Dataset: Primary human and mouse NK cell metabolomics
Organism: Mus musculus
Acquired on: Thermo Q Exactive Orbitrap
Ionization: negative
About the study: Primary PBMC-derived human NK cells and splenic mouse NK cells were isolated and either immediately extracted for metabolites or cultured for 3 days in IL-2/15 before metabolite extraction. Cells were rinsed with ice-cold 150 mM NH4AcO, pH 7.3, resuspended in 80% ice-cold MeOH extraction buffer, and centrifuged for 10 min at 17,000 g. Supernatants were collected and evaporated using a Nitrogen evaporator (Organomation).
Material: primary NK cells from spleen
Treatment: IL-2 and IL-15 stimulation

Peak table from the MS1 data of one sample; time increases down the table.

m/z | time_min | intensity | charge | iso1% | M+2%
222.915 | 16.43 | 6.5e3 | - | - | -
102.989 | 16.47 | 2.4e4 | - | - | -
98.979 | 16.47 | 1.2e4 | - | - | -
89.060 | 16.47 | 1.1e4 | - | - | -
331.000 | 16.47 | 1.1e4 | - | - | -
492.871 | 16.47 | 1.1e4 | - | - | -
154.050 | 16.47 | 7.8e3 | - | - | -
122.025 | 16.47 | 7.0e3 | - | - | -
268.924 | 16.51 | 1.9e4 | - | - | -
524.868 | 16.51 | 1.9e4 | - | - | -
462.868 | 16.51 | 1.6e4 | - | - | -
506.832 | 16.51 | 1.5e4 | - | - | -
194.952 | 16.51 | 1.5e4 | - | - | -
143.991 | 16.51 | 1.3e4 | - | - | -
177.091 | 16.51 | 1.3e4 | - | - | -
546.850 | 16.51 | 1.2e4 | - | - | -
367.882 | 16.51 | 9.8e3 | - | - | -
100.957 | 16.51 | 9.7e3 | - | - | -
502.886 | 16.51 | 8.5e3 | - | - | -
104.042 | 16.51 | 7.7e3 | - | - | -
200.957 | 16.51 | 7.5e3 | - | - | -
518.860 | 16.51 | 6.1e3 | - | - | -
143.032 | 16.55 | 4.7e4 | - | - | -
140.977 | 16.55 | 4.4e4 | - | - | -
416.842 | 16.55 | 2.7e4 | - | - | -
484.850 | 16.55 | 2.2e4 | - | - | -
100.981 | 16.55 | 2.1e4 | - | - | -
440.860 | 16.55 | 1.6e4 | - | - | -
500.824 | 16.55 | 1.3e4 | - | - | -
96.987 | 16.55 | 1.1e4 | - | - | -
178.962 | 16.55 | 9.4e3 | - | - | -
264.161 | 16.55 | 9.4e3 | - | - | -
312.172 | 16.55 | 8.8e3 | - | - | -
138.987 | 16.55 | 8.1e3 | - | - | -
247.155 | 16.55 | 7.6e3 | - | - | -
578.978 | 16.55 | 5.4e3 | - | - | -
347.886 | 16.58 | 1.8e4 | - | - | -
178.975 | 16.58 | 1.5e4 | - | - | -
355.873 | 16.58 | 1.4e4 | - | - | -
540.842 | 16.58 | 1.2e4 | - | - | -
490.874 | 16.58 | 1.1e4 | - | - | -
234.158 | 16.58 | 1.1e4 | - | - | -
367.894 | 16.58 | 9.0e3 | - | - | -
478.842 | 16.58 | 7.6e3 | - | - | -
605.522 | 16.58 | 7.2e3 | - | - | -
124.001 | 16.63 | 4.8e4 | - | - | -
99.042 | 16.63 | 4.1e4 | - | - | -
100.001 | 16.63 | 3.8e4 | - | - | -
74.993 | 16.63 | 3.5e4 | - | - | -
182.988 | 16.63 | 2.9e4 | - | - | -
100.981 | 16.63 | 1.9e4 | - | - | -
100.988 | 16.63 | 1.8e4 | - | - | -
392.977 | 16.63 | 1.5e4 | - | - | -
160.964 | 16.63 | 1.3e4 | - | - | -
125.060 | 16.63 | 1.1e4 | - | - | -
357.192 | 16.63 | 1.0e4 | - | - | -
317.197 | 16.63 | 8.2e3 | - | - | -
350.870 | 16.67 | 2.2e4 | - | - | -
456.860 | 16.67 | 1.9e4 | - | - | -
134.985 | 16.67 | 1.2e4 | - | - | -
137.023 | 16.67 | 1.1e4 | - | - | -
192.059 | 16.67 | 6.3e3 | - | - | -
310.878 | 16.71 | 3.9e4 | - | - | -
266.914 | 16.71 | 3.5e4 | - | - | -
178.933 | 16.71 | 3.0e4 | - | - | -
372.878 | 16.71 | 2.9e4 | - | - | -
350.896 | 16.71 | 2.1e4 | - | - | -
94.976 | 16.71 | 1.5e4 | - | - | -
202.939 | 16.71 | 8.8e3 | - | - | -
224.092 | 16.71 | 7.3e3 | - | - | -
288.896 | 16.75 | 3.8e4 | - | - | -
472.834 | 16.75 | 1.7e4 | - | - | -
432.815 | 16.75 | 1.6e4 | - | - | -
183.029 | 16.75 | 1.3e4 | - | - | -
164.954 | 16.75 | 1.1e4 | - | - | -
366.844 | 16.75 | 8.5e3 | - | - | -
180.951 | 16.75 | 6.7e3 | - | - | -
260.880 | 16.79 | 3.1e4 | - | - | -
326.851 | 16.79 | 2.1e4 | - | - | -
155.001 | 16.79 | 1.2e4 | - | - | -
116.034 | 16.79 | 1.0e4 | - | - | -
156.951 | 16.79 | 9.6e3 | - | - | -
101.032 | 16.79 | 6.8e3 | - | - | -
94.954 | 16.79 | 6.6e3 | - | - | -
304.870 | 16.83 | 2.7e4 | - | - | -
388.852 | 16.83 | 2.4e4 | - | - | -
184.929 | 16.83 | 1.1e4 | - | - | -
133.050 | 16.83 | 1.1e4 | - | - | -
118.963 | 16.83 | 6.9e3 | - | - | -
287.150 | 16.83 | 6.8e3 | - | - | -
675.532 | 16.83 | 5.7e3 | - | - | -
154.915 | 16.87 | 1.1e4 | - | - | -
504.782 | 16.87 | 1.1e4 | - | - | -
206.911 | 16.87 | 9.2e3 | - | - | -
382.207 | 16.87 | 9.0e3 | - | - | -
158.969 | 16.87 | 8.5e3 | - | - | -
605.023 | 16.91 | 2.6e4 | - | - | -
488.807 | 16.91 | 1.2e4 | - | - | -
122.025 | 16.91 | 7.2e3 | - | - | -
125.096 | 16.91 | 7.1e3 | - | - | -
